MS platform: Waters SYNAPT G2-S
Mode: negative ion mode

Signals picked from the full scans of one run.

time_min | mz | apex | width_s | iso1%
0.32 | 167.106 | 1.0e2 | 35 | -
0.42 | 1063.661 | 2.3e2 | 32 | -
0.42 | 327.124 | 1.7e2 | 52 | -
0.42 | 100.927 | 1.4e2 | 14 | -
0.42 | 839.483 | 1.2e2 | 23 | -
0.42 | 316.740 | 1.2e2 | 23 | -
0.42 | 241.107 | 1.0e2 | 32 | -
0.47 | 1017.657 | 1.4e2 | 58 | -
0.47 | 485.276 | 1.2e2 | 26 | -
0.55 | 329.198 | 1.3e2 | 29 | -
0.60 | 179.881 | 2.0e2 | 122 | -
0.60 | 237.079 | 1.1e2 | 46 | -
0.60 | 86.987 | 9.7e1 | 20 | -
0.65 | 338.208 | 1.1e2 | 64 | -
0.70 | 950.671 | 2.5e2 | 58 | -
0.70 | 181.011 | 2.0e2 | 44 | -
0.70 | 190.012 | 1.6e2 | 32 | -
0.70 | 236.931 | 1.1e2 | 32 | -
0.75 | 967.662 | 2.6e2 | 78 | -
0.75 | 263.077 | 1.9e2 | 84 | -
0.75 | 236.106 | 1.8e2 | 52 | -
0.75 | 393.230 | 1.5e2 | 23 | -
0.75 | 249.152 | 1.4e2 | 23 | -
0.75 | 287.149 | 1.3e2 | 67 | -
0.75 | 274.996 | 1.3e2 | 35 | -
0.75 | 423.164 | 1.2e2 | 43 | -
0.75 | 401.122 | 1.1e2 | 23 | -
0.81 | 267.152 | 1.6e2 | 21 | -
0.81 | 309.207 | 1.3e2 | 29 | -
0.81 | 151.040 | 1.2e2 | 37 | -
0.81 | 129.976 | 1.1e2 | 38 | -
0.86 | 510.312 | 1.8e2 | 184 | -
0.86 | 101.981 | 1.4e2 | 37 | -
0.86 | 251.094 | 1.2e2 | 35 | -
0.86 | 281.176 | 1.1e2 | 23 | -
0.86 | 147.964 | 1.0e2 | 32 | -
0.91 | 219.103 | 1.4e2 | 17 | -
0.91 | 379.217 | 1.4e2 | 46 | -
0.91 | 485.348 | 1.3e2 | 43 | -
0.91 | 102.956 | 1.2e2 | 49 | -
0.91 | 341.144 | 1.1e2 | 26 | -
0.96 | 337.182 | 2.5e2 | 43 | -
0.96 | 967.671 | 2.0e2 | 32 | -
0.96 | 238.072 | 1.9e2 | 64 | -
0.96 | 315.254 | 1.9e2 | 41 | -
0.96 | 724.511 | 1.6e2 | 43 | -
0.96 | 338.065 | 1.5e2 | 70 | -
0.96 | 451.213 | 1.4e2 | 99 | -
0.96 | 316.737 | 1.3e2 | 58 | -
0.96 | 176.817 | 1.3e2 | 20 | -
0.96 | 229.146 | 1.2e2 | 35 | -
1.04 | 204.957 | 1.5e2 | 70 | -
1.04 | 1064.661 | 1.5e2 | 26 | -
1.09 | 788.972 | 1.9e2 | 14 | -
1.09 | 397.158 | 1.9e2 | 90 | -
1.09 | 409.142 | 1.6e2 | 17 | -
1.09 | 185.010 | 1.6e2 | 47 | -
1.09 | 237.044 | 1.6e2 | 84 | -
1.09 | 286.969 | 1.3e2 | 23 | -
1.09 | 251.019 | 1.2e2 | 58 | -
1.09 | 275.168 | 1.2e2 | 29 | -
1.09 | 488.307 | 1.1e2 | 35 | -
1.09 | 280.965 | 1.1e2 | 21 | -
1.09 | 277.180 | 1.0e2 | 15 | -
1.14 | 395.243 | 2.0e2 | 41 | -
1.14 | 159.979 | 1.9e2 | 64 | -
1.14 | 349.242 | 1.4e2 | 58 | -
1.14 | 471.330 | 9.9e1 | 29 | -
1.19 | 258.054 | 2.3e2 | 81 | -
1.19 | 279.127 | 2.0e2 | 32 | -
1.19 | 297.021 | 1.4e2 | 29 | -
1.19 | 337.170 | 1.3e2 | 26 | -
1.19 | 225.114 | 1.2e2 | 40 | -
1.19 | 378.158 | 1.1e2 | 46 | -
1.19 | 441.199 | 1.0e2 | 32 | -
1.24 | 165.021 | 2.4e2 | 626 | -
1.24 | 130.984 | 1.7e2 | 70 | -
1.24 | 967.677 | 1.6e2 | 29 | -
1.29 | 277.145 | 2.0e2 | 84 | -
1.29 | 251.097 | 1.7e2 | 29 | -
1.29 | 186.045 | 1.5e2 | 58 | -
1.29 | 383.142 | 1.4e2 | 58 | -
1.29 | 127.040 | 1.3e2 | 26 | -
1.29 | 267.197 | 1.2e2 | 46 | -
1.34 | 942.645 | 1.8e2 | 61 | -
1.34 | 387.118 | 1.6e2 | 29 | -
1.34 | 228.160 | 1.4e2 | 58 | -
1.34 | 199.098 | 1.3e2 | 55 | -
1.34 | 499.363 | 1.3e2 | 44 | -
1.34 | 267.124 | 1.2e2 | 38 | -
1.34 | 211.134 | 1.1e2 | 26 | -
1.34 | 261.066 | 1.1e2 | 21 | -
1.34 | 144.923 | 1.0e2 | 29 | -
1.39 | 236.103 | 2.1e2 | 101 | -
1.39 | 313.177 | 2.1e2 | 26 | -
1.39 | 182.009 | 1.6e2 | 58 | -
1.39 | 85.004 | 1.6e2 | 73 | -
1.39 | 285.206 | 1.5e2 | 40 | -
1.39 | 115.021 | 1.3e2 | 41 | -
1.39 | 544.313 | 1.2e2 | 20 | -
